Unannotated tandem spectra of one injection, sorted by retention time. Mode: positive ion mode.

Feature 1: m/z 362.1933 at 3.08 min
major, above 50% of base peak: 89.0614, 133.0891, 362.1921 | moderate, 10-50%: 157.1053, 177.1124, 223.1555, 227.0755, 243.1547, 245.0401, 283.1750, 298.1972, 303.1671, 309.1867, 326.2276

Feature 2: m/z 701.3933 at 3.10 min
major, above 50% of base peak: 701.3991 | moderate, 10-50%: 209.0582, 229.1260, 245.0751, 348.1651, 415.1501, 445.1855, 478.2522, 511.1939, 517.1908, 629.3315 | minor, below 10%: 209.0816, 432.2481, 498.3109

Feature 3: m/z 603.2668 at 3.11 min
major, above 50% of base peak: 415.1653 | moderate, 10-50%: 227.0605, 245.0760, 263.0835, 416.1672 | minor, below 10%: 136.0777, 205.0963, 209.0509, 264.0842, 287.0758, 395.0718, 413.2712, 414.2689, 417.1751

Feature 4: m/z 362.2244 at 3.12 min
major, above 50% of base peak: 89.0609, 133.0862, 177.1122 | moderate, 10-50%: 102.0712, 111.0433, 131.0706, 199.1250, 217.0966, 219.1334, 221.1371, 265.1642, 268.1634, 303.1761, 304.1688

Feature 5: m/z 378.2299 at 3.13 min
major, above 50% of base peak: 131.0719, 247.1466, 319.1928, 369.2181, 376.1787 | moderate, 10-50%: 120.0839, 139.0389, 165.1202, 189.1133, 191.0731, 221.0996, 245.1413, 291.2085, 376.1484

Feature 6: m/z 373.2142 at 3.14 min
major, above 50% of base peak: 133.0872, 160.1345, 177.1128, 187.1053, 221.1338 | moderate, 10-50%: 89.0632, 91.0752, 161.1375, 188.1007, 215.1064, 222.1503, 247.0984, 311.1898, 373.2188

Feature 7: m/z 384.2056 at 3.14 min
major, above 50% of base peak: 89.0625, 177.1178, 221.1407, 382.2271, 384.2048 | moderate, 10-50%: 135.1033, 153.1009, 178.1181, 195.1157, 279.1095, 283.1517, 298.1852, 311.1819, 364.2131

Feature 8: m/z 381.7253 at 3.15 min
major, above 50% of base peak: 89.0594, 133.0844, 177.1187, 275.1138, 311.1955, 363.1638 | moderate, 10-50%: 87.0389, 102.0671, 121.0869, 217.1134, 284.1849, 332.1790, 379.1680, 380.2148

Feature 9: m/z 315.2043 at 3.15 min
major, above 50% of base peak: 149.0561, 194.1530, 237.1617, 255.1686, 315.1998 | moderate, 10-50%: 168.1331, 169.1427, 177.1380, 178.0990, 186.1507, 212.1610, 236.0298, 238.1627, 268.2781

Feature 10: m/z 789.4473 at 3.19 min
major, above 50% of base peak: 789.4469 | minor, below 10%: 125.0607, 132.0914, 168.0876, 184.1047, 207.1402, 224.1395, 269.1669, 334.1754, 486.2994, 582.1360, 684.3608, 768.4703, 785.5016

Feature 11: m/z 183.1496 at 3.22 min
major, above 50% of base peak: 183.1529 | moderate, 10-50%: 127.1105, 156.1427, 157.1478, 159.9733, 167.1135 | minor, below 10%: 131.9852, 156.8957

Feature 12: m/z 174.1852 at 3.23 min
major, above 50% of base peak: 165.0526

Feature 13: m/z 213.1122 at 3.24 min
major, above 50% of base peak: 149.0620, 150.0601 | moderate, 10-50%: 150.0901, 150.9960, 162.0057, 185.0686, 195.1427

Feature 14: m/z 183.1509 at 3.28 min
major, above 50% of base peak: 156.1395, 183.1520 | moderate, 10-50%: 113.9657, 141.9628, 143.0575, 159.9736, 165.0855, 177.9811 | minor, below 10%: 83.8765, 149.0574

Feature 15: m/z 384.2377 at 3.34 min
major, above 50% of base peak: 136.0754, 184.1015, 198.9510, 224.1265, 225.1149, 238.2284, 265.1338, 267.1364, 280.0915, 310.1343, 339.2037, 344.1660, 349.2399, 382.2354

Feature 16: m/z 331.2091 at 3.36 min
major, above 50% of base peak: 331.2099 | moderate, 10-50%: 159.0906, 287.1265 | minor, below 10%: 101.0579, 151.0947, 177.0928, 196.1015, 219.1387, 237.2236, 255.1313, 272.1098, 287.1658, 295.1977, 314.2190

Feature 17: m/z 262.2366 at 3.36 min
major, above 50% of base peak: 262.2379 | moderate, 10-50%: 200.2015, 227.1223, 243.1425 | minor, below 10%: 157.1073, 181.1162, 181.1692, 187.0794, 192.9552, 220.1751, 245.1130, 245.1956

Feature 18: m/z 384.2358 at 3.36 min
major, above 50% of base peak: 384.2395 | moderate, 10-50%: 120.0638, 238.1894, 293.1087, 293.1701, 304.2003, 346.2053 | minor, below 10%: 99.0548, 108.0948, 196.1380, 244.1283, 299.0970, 309.1558, 382.2087

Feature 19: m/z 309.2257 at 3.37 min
major, above 50% of base peak: 111.0769, 121.1013, 175.1382, 274.1974, 275.1992, 307.1532 | moderate, 10-50%: 113.0584, 125.0929, 150.1386, 187.1465, 207.0953, 231.1769, 295.1498

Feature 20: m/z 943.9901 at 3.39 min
major, above 50% of base peak: 944.0027 | moderate, 10-50%: 91.0590, 149.1006, 191.0710, 256.0793, 268.1518, 273.1484, 291.1871, 323.2133, 457.1171, 465.2069, 575.1653, 792.3903, 888.3534

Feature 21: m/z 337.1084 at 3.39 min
major, above 50% of base peak: 335.1808 | moderate, 10-50%: 143.0845, 151.0810, 164.0188, 177.0415, 189.1191, 192.0634, 193.1405, 222.1302, 233.0717, 236.1719, 261.1908, 277.1194, 335.1200

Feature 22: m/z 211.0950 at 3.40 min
major, above 50% of base peak: 211.0922 | moderate, 10-50%: 167.1056, 190.0934 | minor, below 10%: 131.9370, 175.1100

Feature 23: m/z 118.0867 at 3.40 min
major, above 50% of base peak: 118.0857 | minor, below 10%: 89.6587

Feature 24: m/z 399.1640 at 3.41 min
major, above 50% of base peak: 399.1695 | moderate, 10-50%: 107.0828, 114.0971, 127.0508, 163.0388, 187.1321, 205.1247, 296.2129, 319.1888, 360.1643, 379.2134, 381.2210, 383.1981, 383.2567

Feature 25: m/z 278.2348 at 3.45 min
major, above 50% of base peak: 278.2366 | moderate, 10-50%: 120.0858, 137.0972, 157.1023, 181.0738, 193.0929, 201.1066, 215.0606, 217.1112, 233.1362, 241.2218, 245.0673, 255.1262, 263.2112

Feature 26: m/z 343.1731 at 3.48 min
major, above 50% of base peak: 343.1741 | moderate, 10-50%: 84.0479, 336.1625 | minor, below 10%: 95.0510, 156.0822, 159.1215, 160.1319, 164.0825, 283.2008, 295.2668, 296.0897, 298.2193, 324.2199, 341.2146

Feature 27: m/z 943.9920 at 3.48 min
major, above 50% of base peak: 943.9989 | moderate, 10-50%: 95.0847, 138.1017, 255.1428, 256.1625, 287.1698, 295.0949, 296.2105, 353.1433, 409.2448, 441.1806, 489.2595, 595.1825, 714.3576

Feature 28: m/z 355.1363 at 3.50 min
major, above 50% of base peak: 355.1399 | moderate, 10-50%: 89.0622, 169.0496 | minor, below 10%: 209.1220, 210.0990, 227.0821, 240.1319, 278.0948, 279.1924, 295.1631, 303.2093, 312.1523, 321.1219, 353.1486

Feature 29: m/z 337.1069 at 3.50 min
major, above 50% of base peak: 337.1073 | moderate, 10-50%: 135.1168, 154.1277, 181.1273, 236.1610, 240.0459, 243.1770, 273.0563, 274.1371, 303.1657, 304.1890, 314.1338, 318.1746, 335.1857

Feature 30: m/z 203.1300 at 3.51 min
major, above 50% of base peak: 203.1306 | moderate, 10-50%: 93.0675, 139.1140, 140.1152, 185.1176 | minor, below 10%: 97.0664, 187.1004

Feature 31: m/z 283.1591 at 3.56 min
major, above 50% of base peak: 223.1303, 283.1620 | moderate, 10-50%: 83.0863, 97.0977, 107.0843, 161.0605, 181.1581, 207.1370, 215.0570, 228.1364, 237.2246, 239.1296, 243.2377, 254.2513

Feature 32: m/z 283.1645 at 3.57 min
major, above 50% of base peak: 223.1298 | moderate, 10-50%: 107.0870, 246.1438 | minor, below 10%: 175.1205, 178.1062, 189.1625, 223.0952, 243.2282, 252.2022, 260.9792, 267.1514, 270.1339

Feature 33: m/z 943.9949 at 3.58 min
major, above 50% of base peak: 943.9928 | moderate, 10-50%: 113.0636, 325.1083, 461.2702 | minor, below 10%: 169.0913, 195.0868, 208.1390, 209.1347, 395.3104, 400.1939, 499.3255, 533.3301, 591.2870, 827.3975

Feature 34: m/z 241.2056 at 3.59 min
major, above 50% of base peak: 123.1188 | moderate, 10-50%: 164.0609, 185.1513, 200.1967, 206.1996, 219.0296, 223.2086, 241.2064

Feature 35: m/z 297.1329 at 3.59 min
major, above 50% of base peak: 257.2453, 297.1354 | moderate, 10-50%: 113.1339, 123.1140, 166.1570, 181.0836, 201.1221, 238.2268, 239.2413, 256.1912, 262.1495, 279.1562, 281.0011, 295.0969

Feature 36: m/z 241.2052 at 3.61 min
major, above 50% of base peak: 241.2043 | moderate, 10-50%: 123.1176, 140.1448 | minor, below 10%: 85.0649, 99.0462, 105.0729, 124.1255, 153.1306, 164.9057, 200.1985, 203.1312, 221.1674, 223.2070, 225.2767

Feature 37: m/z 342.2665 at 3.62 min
major, above 50% of base peak: 342.2627 | moderate, 10-50%: 109.1031, 163.0728, 221.1545, 280.1595 | minor, below 10%: 95.0889, 222.1587, 228.9780, 244.1801, 278.0913, 281.1824, 282.1892, 324.2047, 324.2542

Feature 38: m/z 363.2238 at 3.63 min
major, above 50% of base peak: 363.2255 | moderate, 10-50%: 117.0735, 201.1499, 244.1757, 267.1637, 301.1599, 303.1902, 304.1874, 317.1439, 318.2042, 318.2471, 343.0601, 345.2094, 361.2086

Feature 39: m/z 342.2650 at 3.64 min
major, above 50% of base peak: 342.2657 | moderate, 10-50%: 207.1404, 263.2035 | minor, below 10%: 165.0951, 187.1369, 202.0612, 232.9932, 245.1835, 259.0943, 264.2067, 281.1804, 321.1284, 323.2110, 324.2184

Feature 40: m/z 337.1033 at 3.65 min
major, above 50% of base peak: 337.1077 | moderate, 10-50%: 121.0667, 133.0815, 193.0474, 233.0687, 274.1889, 276.2289, 318.2451, 335.1104, 335.1820, 335.2266 | minor, below 10%: 258.1536, 302.1728, 319.1955

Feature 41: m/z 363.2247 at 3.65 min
major, above 50% of base peak: 245.1491, 279.1806, 343.1936, 361.2124 | moderate, 10-50%: 161.0963, 210.1084, 211.0485, 225.1611, 307.1457, 313.1111, 324.2248, 333.2537, 342.1774, 361.2740

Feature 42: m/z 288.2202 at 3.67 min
major, above 50% of base peak: 85.0318, 95.0871, 200.9247, 228.1264, 229.1454, 246.2028, 270.1999 | moderate, 10-50%: 91.0482, 233.1501, 286.2863

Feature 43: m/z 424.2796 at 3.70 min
major, above 50% of base peak: 87.0448, 133.0894, 140.1060, 177.1324, 183.1164, 209.1974, 233.1266, 239.0828, 239.1587, 294.1092, 307.1189, 335.0742, 372.1499, 421.2603

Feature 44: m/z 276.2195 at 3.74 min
major, above 50% of base peak: 276.2200 | moderate, 10-50%: 87.0452, 88.0484, 97.0647, 119.0899, 125.0610, 177.0536, 190.1810, 218.1248, 231.1578, 257.1934, 259.1705 | minor, below 10%: 177.1697, 240.9980

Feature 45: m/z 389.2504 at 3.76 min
major, above 50% of base peak: 389.2533 | moderate, 10-50%: 175.0869, 187.1039, 214.0209, 233.0771, 247.1547, 261.2328, 336.2595, 337.2612, 354.2724, 375.1289, 387.1935, 387.2493 | minor, below 10%: 226.1456

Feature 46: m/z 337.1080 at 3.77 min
major, above 50% of base peak: 337.1114 | moderate, 10-50%: 165.0327, 335.1860 | minor, below 10%: 97.1024, 98.0644, 155.1096, 167.1104, 192.1709, 255.9425, 277.1567, 284.2215, 319.2040, 329.1947, 331.2152

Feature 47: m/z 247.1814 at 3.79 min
major, above 50% of base peak: 247.1817 | moderate, 10-50%: 108.0875, 127.0751, 176.1540, 187.1470, 204.1757, 206.1442, 231.0289 | minor, below 10%: 113.0981, 219.0685

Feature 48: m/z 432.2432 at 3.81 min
major, above 50% of base peak: 432.2417 | moderate, 10-50%: 99.0421, 119.0891, 173.1148, 176.0818, 177.1067, 240.1109, 241.1099, 258.1196, 293.2134, 311.2260, 333.0304, 371.1919, 377.1756

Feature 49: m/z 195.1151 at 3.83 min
major, above 50% of base peak: 195.1158 | moderate, 10-50%: 125.1029 | minor, below 10%: 179.8940

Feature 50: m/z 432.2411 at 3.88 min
major, above 50% of base peak: 432.2405 | moderate, 10-50%: 177.1142, 240.1037, 293.2130, 304.1234, 414.2391 | minor, below 10%: 167.1092, 173.1165, 184.0497, 260.1236, 265.1209, 368.2254, 380.2415, 413.1939

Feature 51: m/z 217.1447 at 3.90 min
major, above 50% of base peak: 217.1457 | moderate, 10-50%: 135.1187, 199.1425

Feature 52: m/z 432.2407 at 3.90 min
major, above 50% of base peak: 95.0505, 246.0953, 263.1239, 293.2057, 311.2192, 368.2284, 413.2053 | moderate, 10-50%: 191.1039, 198.1903, 213.1515, 245.1351, 253.1484, 312.2163, 370.2188

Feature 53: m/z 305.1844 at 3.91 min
major, above 50% of base peak: 245.1510 | moderate, 10-50%: 198.1437, 201.1035, 262.2138, 281.0673, 303.1906, 305.1828 | minor, below 10%: 183.0981, 229.1882, 246.1544, 261.0929, 289.1567

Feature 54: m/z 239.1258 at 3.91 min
major, above 50% of base peak: 170.1550, 185.1342 | moderate, 10-50%: 163.0797, 170.1019

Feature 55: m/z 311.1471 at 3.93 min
major, above 50% of base peak: 251.1626 | moderate, 10-50%: 95.0823, 99.0809, 165.1299, 229.1977, 241.1246, 249.0824, 253.1167, 266.1292, 272.2714, 294.2372, 303.1793, 309.1639, 309.2385

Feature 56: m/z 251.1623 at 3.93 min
major, above 50% of base peak: 251.1662 | moderate, 10-50%: 133.9721, 168.0810, 211.0980, 233.1640, 245.1369 | minor, below 10%: 243.2366

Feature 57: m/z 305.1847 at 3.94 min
major, above 50% of base peak: 245.1553 | moderate, 10-50%: 175.1505, 244.1885, 246.1577, 253.1861, 272.1543, 289.1637, 305.1862 | minor, below 10%: 147.0717, 199.1088, 200.1715, 219.0190, 244.1667, 287.2033

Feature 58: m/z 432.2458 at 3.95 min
major, above 50% of base peak: 95.0912, 173.1187, 244.1536, 293.2220, 311.2253, 413.2056, 414.2307, 432.2451 | moderate, 10-50%: 87.0439, 175.1476, 183.1113, 220.1706, 300.1316, 414.3470

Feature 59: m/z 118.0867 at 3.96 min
major, above 50% of base peak: 118.0875 | minor, below 10%: 79.6421

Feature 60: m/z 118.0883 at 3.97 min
major, above 50% of base peak: 118.0876 | moderate, 10-50%: 94.0380

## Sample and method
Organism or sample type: Homo sapiens
MS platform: maXis
Preparation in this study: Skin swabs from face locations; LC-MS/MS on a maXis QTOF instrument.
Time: day 14, 4 hours after use
Material: facial skin swab
Treatment: Colgate facial cleanser
Dataset: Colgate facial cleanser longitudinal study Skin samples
